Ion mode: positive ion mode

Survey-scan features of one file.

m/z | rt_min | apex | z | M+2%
465.055 | 0.38 | 1.2e4 | - | -
257.236 | 0.38 | 1.0e4 | - | -
450.163 | 0.38 | 8.2e3 | - | -
298.055 | 0.38 | 7.0e3 | - | -
138.055 | 0.38 | 6.6e3 | - | -
487.034 | 0.38 | 5.3e3 | - | -
335.097 | 0.38 | 5.0e3 | 1 | -
317.195 | 0.38 | 3.8e3 | - | -
264.121 | 0.38 | 3.7e3 | - | -
568.190 | 0.38 | 2.9e3 | - | -
173.042 | 0.38 | 2.7e3 | - | -
747.185 | 0.38 | 2.5e3 | - | -
601.093 | 0.38 | 2.4e3 | - | -
705.194 | 0.38 | 1.6e4 | 1 | 12
369.253 | 0.38 | 1.4e4 | 1 | -
102.091 | 0.38 | 4.7e3 | - | -
357.254 | 0.38 | 3.5e3 | 1 | -
228.978 | 0.38 | 2.8e3 | - | -
177.007 | 0.38 | 2.4e3 | - | -
229.121 | 0.39 | 9.9e3 | - | -
851.275 | 0.39 | 9.8e3 | 1 | 11
324.057 | 0.39 | 9.4e3 | - | -
348.074 | 0.39 | 6.4e3 | - | -
266.077 | 0.39 | 5.9e3 | - | -
144.102 | 0.39 | 5.5e3 | - | -
272.173 | 0.39 | 5.0e3 | - | -
259.094 | 0.39 | 4.2e3 | - | -
292.108 | 0.39 | 3.9e3 | - | -
306.051 | 0.39 | 3.9e3 | - | -
299.086 | 0.39 | 3.3e3 | - | -
411.300 | 0.39 | 3.2e3 | - | -
308.092 | 0.39 | 2.7e3 | - | -
112.050 | 0.40 | 1.6e4 | - | -
274.093 | 0.40 | 1.1e4 | - | -
188.129 | 0.40 | 9.1e3 | 1 | -
136.061 | 0.40 | 6.8e3 | - | -
152.056 | 0.40 | 6.2e3 | - | -
428.291 | 0.40 | 5.0e3 | 1 | -
314.086 | 0.40 | 4.3e3 | - | -
368.025 | 0.40 | 3.1e3 | - | -
